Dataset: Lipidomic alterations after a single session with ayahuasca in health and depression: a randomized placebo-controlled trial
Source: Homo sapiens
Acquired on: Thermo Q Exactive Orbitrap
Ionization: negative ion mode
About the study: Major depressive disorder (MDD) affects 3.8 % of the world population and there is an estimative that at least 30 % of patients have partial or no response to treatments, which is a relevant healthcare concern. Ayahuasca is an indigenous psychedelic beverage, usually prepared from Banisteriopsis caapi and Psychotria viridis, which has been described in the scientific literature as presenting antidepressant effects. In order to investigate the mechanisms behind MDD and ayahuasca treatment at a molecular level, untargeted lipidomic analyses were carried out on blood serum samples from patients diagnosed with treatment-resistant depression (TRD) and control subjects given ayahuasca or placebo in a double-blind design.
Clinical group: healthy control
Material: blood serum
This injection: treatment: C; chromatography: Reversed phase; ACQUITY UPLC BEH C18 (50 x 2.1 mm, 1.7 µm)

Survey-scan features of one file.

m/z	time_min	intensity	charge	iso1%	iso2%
218.9632	3.91	1.3e5	-	-	-
123.9020	3.92	4.1e5	-	-	-
413.2218	3.92	2.6e5	-	-	-
146.9599	3.93	1.4e5	-	-	-
246.9941	3.95	1.2e5	-	-	-
194.9399	3.95	9.3e4	-	-	-
125.9000	3.96	1.0e5	-	-	-
154.0622	3.96	8.9e4	-	-	-
385.9704	3.97	1.9e5	-	-	-
142.9097	3.97	1.2e5	-	-	-
307.9930	3.98	2.6e5	-	-	-
290.9059	3.98	1.3e5	-	-	-
125.9000	3.99	1.5e5	-	-	-
283.1915	4.02	8.5e4	-	-	-
139.0071	4.04	1.0e5	-	-	-
494.8278	4.04	9.0e4	-	-	-
141.0113	4.06	2.7e5	-	-	-
136.9359	4.06	9.4e4	-	-	-
512.8383	4.07	1.3e5	-	-	-
141.0631	4.07	9.0e4	-	-	-
146.9608	4.08	1.3e5	-	-	-
168.0302	4.08	9.9e4	-	-	-
146.9597	4.10	1.5e5	-	-	-
327.1805	4.10	1.1e5	-	-	-
186.1136	4.10	1.0e5	-	-	-
155.1077	4.10	8.5e4	-	-	-
211.9313	4.12	1.1e5	-	-	-
209.0043	4.12	8.7e4	-	-	-
444.8636	4.14	1.2e5	-	-	-
270.8985	4.15	1.5e5	-	-	-
118.0411	4.17	9.2e4	-	-	-
329.1604	4.17	9.0e4	-	-	-
401.2180	4.18	8.6e4	-	-	-
125.9001	4.19	1.6e5	-	-	-
356.9769	4.19	1.2e5	-	-	-
241.1445	4.20	8.9e4	-	-	-
171.0663	4.21	9.4e4	-	-	-
216.9170	4.23	1.6e5	-	-	-
318.0367	4.23	1.1e5	-	-	-
418.9129	4.23	9.7e4	-	-	-
140.9736	4.24	1.1e5	-	-	-
141.0628	4.24	9.7e4	-	-	-
216.9883	4.28	1.2e5	-	-	-
410.1620	4.29	9.5e4	-	-	-
116.0798	4.29	9.1e4	-	-	-
214.8328	4.29	8.6e4	-	-	-
572.8047	4.30	1.1e5	-	-	-
173.0454	4.30	9.1e4	-	-	-
141.0112	4.31	2.9e5	-	-	-
145.0982	4.31	1.6e5	-	-	-
141.0610	4.32	1.5e5	-	-	-
327.2538	4.32	1.0e5	-	-	-
300.9121	4.32	8.7e4	-	-	-
331.2641	4.34	1.1e5	-	-	-
227.1289	4.35	1.1e5	-	-	-
221.8003	4.35	9.9e4	-	-	-
363.2516	4.36	5.4e5	1	30	-
439.2372	4.36	1.8e5	-	-	-
216.9198	4.36	1.1e5	-	-	-
223.7983	4.37	1.2e5	-	-	-
140.9734	4.37	1.1e5	-	-	-
114.9362	4.37	1.0e5	-	-	-
169.0170	4.38	8.8e4	-	-	-
328.9589	4.40	3.5e5	-	-	-
359.1711	4.40	1.1e5	-	-	-
243.1601	4.41	1.0e5	-	-	-
452.2780	4.42	1.2e5	-	-	-
256.9580	4.43	9.9e4	-	-	-
141.0111	4.45	3.1e5	-	-	-
129.0194	4.45	9.4e4	-	-	-
471.2820	4.46	1.0e5	-	-	-
817.5788	4.49	1.4e5	-	-	-
217.0898	4.51	1.4e5	-	-	-
216.9888	4.51	1.3e5	-	-	-
136.8630	4.51	8.4e4	-	-	-
304.9641	4.52	1.4e5	-	-	-
240.9453	4.52	9.0e4	-	-	-
140.9862	4.52	8.4e4	-	-	-
217.1081	4.53	8.5e4	-	-	-
125.9000	4.56	1.3e5	-	-	-
293.9455	4.56	9.1e4	-	-	-
140.9718	4.57	1.5e5	-	-	-
142.0120	4.57	1.0e5	-	-	-
334.9928	4.57	8.8e4	-	-	-
131.0713	4.58	1.2e5	-	-	-
379.0034	4.62	1.1e5	-	-	-
141.0616	4.63	1.6e5	-	-	-
127.9965	4.63	1.2e5	-	-	-
142.9097	4.63	1.1e5	-	-	-
389.0763	4.63	8.6e4	-	-	-
478.2937	4.64	9.6e4	-	-	-
413.2908	4.65	1.4e5	-	-	-
140.9734	4.68	1.2e5	-	-	-
141.0628	4.68	1.1e5	-	-	-
257.1029	4.68	9.2e4	-	-	-
225.1132	4.69	9.1e4	-	-	-
375.2750	4.69	9.0e4	-	-	-
202.0293	4.71	2.7e5	-	-	-
564.3439	4.71	8.8e4	-	-	-
216.9173	4.73	1.3e5	-	-	-
401.2180	4.73	9.9e4	-	-	-
314.8733	4.73	9.0e4	-	-	-
146.9599	4.74	1.6e5	-	-	-
211.9313	4.74	8.6e4	-	-	-
307.2642	4.75	2.5e5	1	28	-
300.0809	4.75	1.3e5	-	-	-
219.9991	4.76	1.0e5	-	-	-
157.9941	4.76	8.6e4	-	-	-
140.9128	4.79	1.5e5	-	-	-
141.0118	4.80	2.6e5	-	-	-
271.2281	4.80	9.4e4	-	-	-
301.1655	4.80	8.8e4	-	-	-
147.0132	4.81	8.8e4	-	-	-
496.3132	4.81	8.6e4	-	-	-
389.1817	4.84	9.4e4	-	-	-
301.1293	4.84	8.5e4	-	-	-
357.1918	4.85	9.4e4	-	-	-
286.9508	4.85	9.0e4	-	-	-
146.9720	4.89	1.8e5	-	-	-
230.0280	4.89	1.1e5	-	-	-
270.2522	4.90	1.6e5	-	-	-
347.8781	4.90	1.1e5	-	-	-
216.9190	4.91	1.6e5	-	-	-
140.9732	4.91	1.2e5	-	-	-
141.0629	4.91	1.1e5	-	-	-
396.1460	4.92	8.5e4	-	-	-
141.0112	4.94	2.9e5	-	-	-
146.9597	4.94	1.6e5	-	-	-
626.3460	4.94	1.2e5	-	-	-
178.0954	4.95	9.8e4	-	-	-
142.0120	4.96	8.5e4	-	-	-
407.2651	4.97	1.1e5	-	-	-
229.1443	4.97	9.4e4	-	-	-
140.9863	4.98	1.1e5	-	-	-
336.8937	4.98	1.1e5	-	-	-
332.8838	5.00	9.8e4	-	-	-
175.0974	5.00	9.3e4	-	-	-
523.0201	5.00	8.4e4	-	-	-
246.9941	5.01	9.8e4	-	-	-
436.2834	5.02	9.7e4	-	-	-
176.9809	5.03	9.1e4	-	-	-
217.0170	5.04	1.2e5	-	-	-
112.0016	5.04	1.1e5	-	-	-
169.0170	5.07	8.5e4	-	-	-
197.9631	5.09	2.4e5	-	-	-
816.5762	5.09	2.0e5	-	-	-
465.3418	5.09	1.5e5	-	-	-
624.2358	5.09	1.1e5	-	-	-
387.2024	5.09	8.4e4	-	-	-
217.0139	5.11	3.4e5	-	-	-
216.9888	5.11	1.3e5	-	-	-
127.0764	5.11	9.2e4	-	-	-
406.9361	5.13	1.0e5	-	-	-
391.3156	5.13	9.4e4	-	-	-
225.1131	5.13	8.5e4	-	-	-
352.9488	5.14	8.9e4	-	-	-
578.3456	5.15	1.8e5	-	-	-
415.2335	5.15	8.5e4	-	-	-
217.0888	5.17	1.5e5	-	-	-
146.9605	5.17	1.4e5	-	-	-
602.3461	5.18	2.9e5	1	36	-
552.3304	5.18	1.9e5	-	-	-
219.9990	5.18	1.1e5	-	-	-
147.0133	5.18	9.5e4	-	-	-
345.1553	5.18	9.3e4	-	-	-
100.9336	5.18	8.7e4	-	-	-
467.2860	5.19	2.3e5	-	-	-
140.9734	5.20	1.1e5	-	-	-
375.2748	5.20	9.6e4	-	-	-
229.1078	5.20	9.0e4	-	-	-
365.2460	5.21	2.6e5	-	-	-
155.1077	5.21	9.6e4	-	-	-
169.1233	5.21	8.9e4	-	-	-
142.0120	5.21	8.7e4	-	-	-
671.2672	5.23	1.1e5	-	-	-
168.0302	5.23	9.0e4	-	-	-
367.2432	5.24	1.0e5	-	-	-
216.9876	5.25	1.4e5	-	-	-
844.6065	5.25	1.1e5	-	-	-
146.9598	5.28	1.7e5	-	-	-
401.2180	5.28	1.0e5	-	-	-
597.2170	5.28	9.0e4	-	-	-
205.1598	5.28	8.4e4	-	-	-
216.9176	5.29	1.5e5	-	-	-
297.2798	5.29	9.2e4	-	-	-
257.1030	5.29	8.8e4	-	-	-
286.9508	5.29	8.6e4	-	-	-
148.9701	5.30	3.8e5	-	-	-
538.9983	5.30	2.5e5	-	-	-
276.9313	5.30	1.5e5	-	-	-
125.9003	5.30	1.4e5	-	-	-
382.0125	5.30	1.4e5	-	-	-
465.2796	5.30	1.1e5	-	-	-
391.3055	5.30	9.3e4	-	-	-
428.9152	5.30	9.3e4	-	-	-
221.0666	5.31	1.1e5	-	-	-
345.1553	5.31	1.1e5	-	-	-
211.9314	5.31	8.4e4	-	-	-
280.2362	5.32	1.4e5	-	-	-
465.3418	5.34	1.4e5	-	-	-
217.0172	5.35	1.6e5	-	-	-
141.0243	5.35	1.4e5	-	-	-
209.0043	5.37	1.1e5	-	-	-
547.3113	5.37	1.1e5	-	-	-
188.9718	5.39	9.7e4	-	-	-
375.2933	5.40	1.1e5	-	-	-
132.8678	5.41	2.9e5	-	-	-
136.8630	5.41	8.6e4	-	-	-
287.0446	5.41	8.6e4	-	-	-
250.9814	5.42	5.4e5	-	-	-
337.2359	5.42	1.8e5	-	-	-
318.0367	5.42	1.1e5	-	-	-
187.1339	5.42	9.8e4	-	-	-
280.9741	5.43	3.8e5	-	-	-
445.2566	5.43	2.7e5	-	-	-
392.2654	5.43	2.3e5	-	-	-
453.2885	5.43	2.0e5	-	-	-
252.9787	5.43	1.9e5	-	-	-
207.0121	5.43	1.6e5	-	-	-
465.2728	5.43	1.6e5	-	-	-
510.3284	5.43	1.4e5	-	-	-
515.2994	5.43	1.4e5	-	-	-
531.2844	5.43	1.3e5	-	-	-
159.9755	5.43	1.2e5	-	-	-
616.3253	5.43	1.2e5	-	-	-
457.9983	5.43	1.1e5	-	-	-
316.9246	5.43	1.1e5	-	-	-
418.9129	5.43	8.7e4	-	-	-
618.2987	5.45	3.9e5	1	43	-
591.2793	5.45	3.4e5	1	39	45
496.3130	5.45	2.5e5	-	-	-
513.3026	5.45	2.1e5	-	-	-
265.1479	5.45	1.7e5	-	-	-
329.1606	5.45	1.6e5	-	-	-
171.0664	5.45	1.2e5	-	-	-
185.0277	5.45	1.1e5	-	-	-
569.2228	5.45	9.1e4	-	-	-
343.0372	5.45	9.0e4	-	-	-
517.0033	5.45	9.0e4	-	-	-
471.2811	5.46	2.6e5	-	-	-
100.9336	5.46	1.9e5	-	-	-
585.5096	5.46	1.2e5	-	-	-
431.0298	5.46	1.1e5	-	-	-
452.0724	5.46	9.9e4	-	-	-
431.2284	5.46	9.5e4	-	-	-
259.1550	5.46	9.5e4	-	-	-
116.9286	5.47	1.6e5	-	-	-
139.0070	5.47	1.6e5	-	-	-
116.9209	5.47	1.5e5	-	-	-
521.2809	5.47	1.1e5	-	-	-
327.1807	5.47	1.1e5	-	-	-
313.1652	5.47	1.1e5	-	-	-
229.1442	5.47	1.0e5	-	-	-
387.2023	5.47	9.5e4	-	-	-
413.2205	5.47	9.0e4	-	-	-
282.9711	5.48	1.7e5	-	-	-
141.0624	5.49	1.3e5	-	-	-
241.1807	5.49	9.2e4	-	-	-
146.9593	5.51	1.3e5	-	-	-
141.0113	5.52	2.9e5	-	-	-
267.2330	5.52	1.7e5	-	-	-
241.1445	5.52	1.1e5	-	-	-
343.1759	5.52	9.3e4	-	-	-
357.1918	5.52	9.1e4	-	-	-
274.9622	5.53	1.4e5	-	-	-
140.9863	5.53	9.6e4	-	-	-
218.9632	5.53	8.7e4	-	-	-
223.7982	5.54	9.3e4	-	-	-
148.9701	5.57	3.1e5	-	-	-
146.9707	5.57	1.5e5	-	-	-
297.2800	5.57	8.6e4	-	-	-
146.9597	5.58	1.6e5	-	-	-
339.2902	5.58	1.5e5	-	-	-
352.9487	5.58	1.1e5	-	-	-
217.0878	5.59	1.6e5	-	-	-
141.0610	5.59	1.6e5	-	-	-
221.9994	5.59	1.3e5	-	-	-
249.1495	5.59	1.0e5	-	-	-
147.0132	5.59	9.5e4	-	-	-
183.0330	5.59	8.5e4	-	-	-
372.8653	5.59	8.5e4	-	-	-
660.3489	5.60	1.3e5	-	-	-
547.3113	5.60	1.1e5	-	-	-
229.1078	5.60	8.4e4	-	-	-
300.0810	5.62	1.1e5	-	-	-
465.2797	5.62	1.0e5	-	-	-
125.8999	5.64	1.1e5	-	-	-
167.0712	5.64	8.9e4	-	-	-
517.0035	5.64	8.6e4	-	-	-
387.2024	5.65	9.3e4	-	-	-
221.0666	5.65	8.8e4	-	-	-
171.0200	5.68	1.2e5	-	-	-
216.9888	5.69	1.7e5	-	-	-
194.9280	5.69	1.1e5	-	-	-
157.9940	5.69	9.3e4	-	-	-
216.9178	5.70	1.6e5	-	-	-
361.1867	5.70	8.9e4	-	-	-
122.0328	5.71	1.0e5	-	-	-
415.3065	5.72	2.5e5	1	36	-
469.8852	5.72	1.9e5	-	-	-
157.0505	5.72	1.0e5	-	-	-
591.2793	5.72	9.9e4	-	-	-
433.9553	5.74	1.4e5	-	-	-
465.3337	5.74	1.1e5	-	-	-
448.9965	5.74	9.4e4	-	-	-
492.2465	5.75	9.6e4	-	-	-
543.2297	5.75	9.5e4	-	-	-
428.9149	5.75	9.1e4	-	-	-
300.2625	5.75	8.7e4	-	-	-
141.0112	5.76	2.7e5	-	-	-
380.2548	5.76	1.6e5	-	-	-
171.0663	5.76	9.4e4	-	-	-
421.2989	5.77	9.9e4	-	-	-
431.2281	5.77	8.8e4	-	-	-
153.0920	5.79	9.2e4	-	-	-
285.2070	5.79	9.0e4	-	-	-
406.9361	5.79	8.5e4	-	-	-
689.5566	5.80	1.5e5	-	-	-
523.2566	5.80	1.1e5	-	-	-
125.0431	5.80	1.1e5	-	-	-
175.0975	5.80	9.3e4	-	-	-
424.8562	5.80	8.7e4	-	-	-
845.6104	5.80	8.4e4	-	-	-
290.9058	5.83	1.0e5	-	-	-
137.0275	5.85	3.7e5	-	-	-
381.3373	5.85	1.2e5	-	-	-
347.8782	5.85	9.5e4	-	-	-
401.2180	5.85	9.3e4	-	-	-
227.1290	5.87	1.1e5	-	-	-
413.2208	5.89	9.3e4	-	-	-
286.9507	5.89	9.2e4	-	-	-
283.1915	5.89	8.9e4	-	-	-
569.2219	5.89	8.6e4	-	-	-
217.0170	5.91	1.4e5	-	-	-
356.9768	5.91	1.4e5	-	-	-
201.0768	5.91	1.2e5	-	-	-
176.9809	5.91	9.8e4	-	-	-
219.9991	5.91	9.7e4	-	-	-
167.0712	5.93	9.0e4	-	-	-
141.0113	5.95	2.9e5	-	-	-
146.9598	5.95	1.6e5	-	-	-
375.2934	5.95	1.3e5	-	-	-
225.1132	5.95	8.8e4	-	-	-
385.9703	5.97	1.3e5	-	-	-
257.2395	5.97	1.1e5	-	-	-
173.0454	5.97	1.1e5	-	-	-
233.9785	5.97	1.1e5	-	-	-
189.0073	5.98	1.0e5	-	-	-
221.0665	5.98	9.8e4	-	-	-
216.9848	5.98	9.7e4	-	-	-
316.9248	5.98	8.8e4	-	-	-
407.2650	5.98	8.4e4	-	-	-
431.2285	5.99	8.4e4	-	-	-
129.0193	6.00	9.8e4	-	-	-
123.0564	6.00	9.4e4	-	-	-
230.9345	6.00	8.5e4	-	-	-
211.9313	6.02	1.2e5	-	-	-
215.1650	6.03	9.7e4	-	-	-
403.1970	6.03	8.9e4	-	-	-
241.1808	6.03	8.8e4	-	-	-
309.2799	6.04	1.8e5	-	-	-
415.3066	6.04	1.7e5	-	-	-
470.2605	6.05	1.8e5	-	-	-
423.3842	6.05	1.2e5	-	-	-
508.8126	6.05	9.8e4	-	-	-
300.2625	6.05	9.1e4	-	-	-
186.1135	6.06	1.3e5	-	-	-
355.0107	6.06	9.8e4	-	-	-
517.0034	6.06	9.6e4	-	-	-
415.2335	6.08	1.2e5	-	-	-
568.9478	6.08	1.1e5	-	-	-
336.8937	6.08	1.0e5	-	-	-
165.0408	6.09	9.6e4	-	-	-
142.0120	6.09	8.9e4	-	-	-
229.0447	6.10	9.3e4	-	-	-
294.1792	6.10	8.4e4	-	-	-
318.0366	6.11	9.7e4	-	-	-
285.2070	6.11	8.5e4	-	-	-
225.1134	6.14	1.1e5	-	-	-
227.1290	6.14	9.1e4	-	-	-
183.0046	6.14	8.8e4	-	-	-
480.3091	6.15	1.6e5	-	-	-
140.9735	6.16	1.1e5	-	-	-
216.9192	6.17	1.6e5	-	-	-
271.2280	6.17	1.1e5	-	-	-
163.0400	6.17	9.5e4	-	-	-
136.8630	6.17	8.9e4	-	-	-
229.1442	6.17	8.6e4	-	-	-
412.8738	6.18	8.5e4	-	-	-
217.0171	6.21	1.3e5	-	-	-
345.1554	6.21	9.1e4	-	-	-
431.2283	6.21	8.4e4	-	-	-
604.3619	6.22	1.4e5	-	-	-
387.2026	6.22	9.5e4	-	-	-
190.8945	6.23	1.9e5	-	-	-
188.9718	6.23	1.1e5	-	-	-
149.0606	6.23	1.0e5	-	-	-
290.9058	6.24	1.0e5	-	-	-
522.2386	6.24	8.9e4	-	-	-
410.1623	6.24	8.4e4	-	-	-
